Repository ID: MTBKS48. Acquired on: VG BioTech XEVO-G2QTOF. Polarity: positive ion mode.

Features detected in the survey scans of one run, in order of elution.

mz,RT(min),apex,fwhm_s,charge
180.989,13.40,3.0e2,1,-
97.967,13.40,3.8e2,1,-
258.885,13.40,3.5e2,1,-
159.970,13.40,5.0e2,1,-
184.985,13.40,4.3e2,2,-
258.893,13.41,3.1e2,1,-
186.981,13.41,3.0e2,2,-
199.989,13.41,3.9e2,1,-
159.963,13.41,4.2e2,2,-
143.959,13.43,4.4e2,1,1
156.968,13.43,3.5e2,2,-
187.958,13.43,3.1e2,2,1
171.993,13.43,5.9e2,3,-
117.934,13.43,3.4e2,1,-
135.945,13.45,6.1e2,5,-
199.989,13.45,3.1e2,1,-
156.965,13.45,3.1e2,3,-
258.889,13.45,3.5e2,1,-
159.967,13.46,5.8e2,3,-
156.969,13.46,3.3e2,1,-
139.963,13.47,5.2e2,1,-
187.961,13.48,3.3e2,2,-
184.986,13.48,5.3e2,2,-
135.949,13.48,4.5e2,0,-
117.935,13.49,3.7e2,3,-
96.961,13.49,3.1e2,5,-
258.888,13.49,3.6e2,2,-
143.961,13.49,3.4e2,2,-
142.960,13.52,4.1e2,3,-
143.957,13.52,3.5e2,2,-
184.983,13.53,3.7e2,3,-
258.890,13.53,3.0e2,2,-
118.942,13.53,4.4e2,2,-
258.886,13.54,3.4e2,4,-
117.934,13.56,4.5e2,1,-
118.945,13.56,3.4e2,1,-
156.967,13.56,2.9e2,2,-
184.986,13.58,5.5e2,2,-
169.973,13.58,3.5e2,1,-
111.985,13.58,3.3e2,1,-
142.960,13.58,3.5e2,2,-
118.941,13.58,3.5e2,1,-
143.959,13.59,4.3e2,5,-
171.993,13.59,4.1e2,2,-
145.930,13.61,5.2e2,3,-
159.968,13.62,7.2e2,3,-
142.961,13.63,3.2e2,1,-
97.968,13.64,4.9e2,1,-
118.942,13.64,5.8e2,2,-
154.989,13.64,4.7e2,1,-
156.965,13.65,3.1e2,2,1
154.990,13.66,4.5e2,1,-
171.992,13.67,3.0e2,1,-
182.963,13.67,3.1e2,1,-
142.961,13.67,3.5e2,2,-
154.986,13.68,3.4e2,1,-
143.960,13.69,4.3e2,1,-
139.960,13.69,3.1e2,2,-
163.942,13.70,6.0e2,2,-
139.963,13.70,3.2e2,3,-
118.942,13.71,6.0e2,4,-
136.954,13.72,3.5e2,1,-
143.956,13.72,3.2e2,2,-
97.968,13.72,3.4e2,1,-
154.991,13.72,5.0e2,2,-
130.966,13.74,6.4e2,1,-
143.960,13.74,3.3e2,1,-
143.959,13.77,4.9e2,2,-
159.967,13.78,6.9e2,1,-
142.961,13.78,3.6e2,1,-
169.980,13.79,3.3e2,1,-
118.943,13.80,7.5e2,3,-
159.965,13.80,4.4e2,1,-
184.985,13.80,3.9e2,4,-
187.960,13.80,3.4e2,1,-
159.973,13.80,3.2e2,1,-
130.967,13.82,6.3e2,4,-
117.934,13.83,3.9e2,3,-
145.927,13.85,2.9e2,1,-
154.992,13.85,4.2e2,1,-
143.960,13.86,3.2e2,2,-
187.964,13.87,3.1e2,1,-
118.943,13.87,7.6e2,1,-
145.932,13.88,4.4e2,1,-
169.980,13.88,3.0e2,1,-
107.951,13.89,3.0e2,1,-
154.990,13.91,3.6e2,1,-
184.986,13.91,3.3e2,2,-
145.930,13.92,3.8e2,2,-
146.939,13.93,4.1e2,0,-
159.965,13.94,3.1e2,2,-
139.966,13.95,2.9e2,1,-
154.991,13.96,3.3e2,3,-
169.978,13.97,3.1e2,1,-
143.959,13.98,4.2e2,1,-
130.971,13.98,4.0e2,0,-
139.963,13.98,3.0e2,1,-
159.970,14.06,3.8e2,1,-
184.985,14.07,3.8e2,2,-
118.945,14.07,4.3e2,1,-
117.935,14.08,3.8e2,3,-
154.986,14.08,3.0e2,1,-
143.961,14.10,3.6e2,1,-
130.967,14.12,7.4e2,5,-
184.986,14.15,3.5e2,1,-
117.936,14.16,3.2e2,2,-
145.930,14.16,4.8e2,5,-
159.965,14.17,3.7e2,1,-
169.980,14.18,2.9e2,0,-
143.958,14.20,3.9e2,3,-
184.987,14.20,3.2e2,3,-
159.966,14.21,3.5e2,2,-
143.965,14.23,3.4e2,1,-
117.934,14.23,3.2e2,1,-
139.964,14.23,3.0e2,3,-
159.969,14.24,4.2e2,2,-
143.958,14.26,3.1e2,1,-
130.967,14.26,7.4e2,4,-
139.963,14.27,3.8e2,0,-
118.944,14.27,4.5e2,1,-
117.937,14.27,3.2e2,2,-
145.926,14.28,3.6e2,2,-
142.961,14.29,3.4e2,1,-
159.965,14.31,3.6e2,3,-
143.958,14.33,3.3e2,2,-
145.930,14.34,4.4e2,1,-
118.943,14.35,4.7e2,2,-
159.969,14.36,4.4e2,1,-
107.952,14.36,3.0e2,1,-
118.945,14.36,3.7e2,1,-
143.957,14.37,3.5e2,1,-
163.937,14.38,3.1e2,1,-
186.954,14.39,8.3e2,1,-
182.986,14.42,6.3e2,2,-
117.936,14.44,3.3e2,1,-
159.965,14.45,3.7e2,1,-
143.958,14.47,4.6e2,1,-
163.943,14.47,6.1e2,1,1
117.935,14.49,3.1e2,2,-
182.990,14.50,4.2e2,1,-
130.967,14.50,6.3e2,3,-
182.983,14.50,4.1e2,1,-
159.966,14.50,3.8e2,1,-
182.986,14.53,5.7e2,5,-
145.930,14.53,3.3e2,4,-
159.969,14.56,3.3e2,3,-
163.940,14.56,8.3e2,6,-
117.935,14.57,3.1e2,1,-
130.966,14.58,5.6e2,2,-
118.946,14.58,3.2e2,1,-
159.971,14.60,3.0e2,1,-
163.944,14.60,4.4e2,1,-
145.932,14.61,3.9e2,1,-
130.970,14.61,4.4e2,1,-
145.930,14.63,3.9e2,1,-
143.958,14.63,3.6e2,2,-
143.960,14.67,4.8e2,3,-
145.928,14.67,3.8e2,2,-
113.965,14.67,6.7e2,1,-
159.968,14.69,3.5e2,4,-
113.964,14.69,6.3e2,13,-
118.942,14.69,4.4e2,1,-
145.932,14.69,3.0e2,2,-
163.940,14.70,8.1e2,1,1
145.929,14.70,4.1e2,1,-
130.970,14.71,4.1e2,1,-
182.985,14.71,6.4e2,1,-
159.966,14.72,4.2e2,3,-
169.975,14.72,3.0e2,1,-
117.934,14.73,3.2e2,0,-
159.970,14.74,4.1e2,1,-
182.991,14.74,3.4e2,2,-
184.987,14.74,3.3e2,1,-
117.936,14.74,3.3e2,1,-
117.936,14.75,3.5e2,0,-
163.936,14.76,4.3e2,1,-
113.967,14.76,3.3e2,1,-
118.942,14.76,3.7e2,2,-
130.966,14.77,7.1e2,2,-
143.958,14.79,3.2e2,1,-
182.985,14.80,6.0e2,3,-
113.965,14.80,6.6e2,1,-
159.973,14.80,3.2e2,1,-
145.929,14.80,3.0e2,1,-
159.967,14.81,3.6e2,2,-
143.960,14.84,4.0e2,1,-
118.942,14.84,4.3e2,1,1
163.945,14.87,3.5e2,0,-
130.967,14.87,6.2e2,2,1
145.930,14.87,3.9e2,1,-
182.982,14.87,3.9e2,1,-
118.942,14.87,2.9e2,1,-
143.957,14.88,3.0e2,2,-
182.986,14.90,6.2e2,4,-
184.985,14.90,3.1e2,2,-
159.968,14.92,4.4e2,2,-
182.982,14.94,3.4e2,1,-
117.935,14.95,3.5e2,1,-
143.958,14.95,3.0e2,1,-
184.984,14.96,3.0e2,1,-
182.987,14.98,4.8e2,1,-
143.958,14.99,3.8e2,0,-
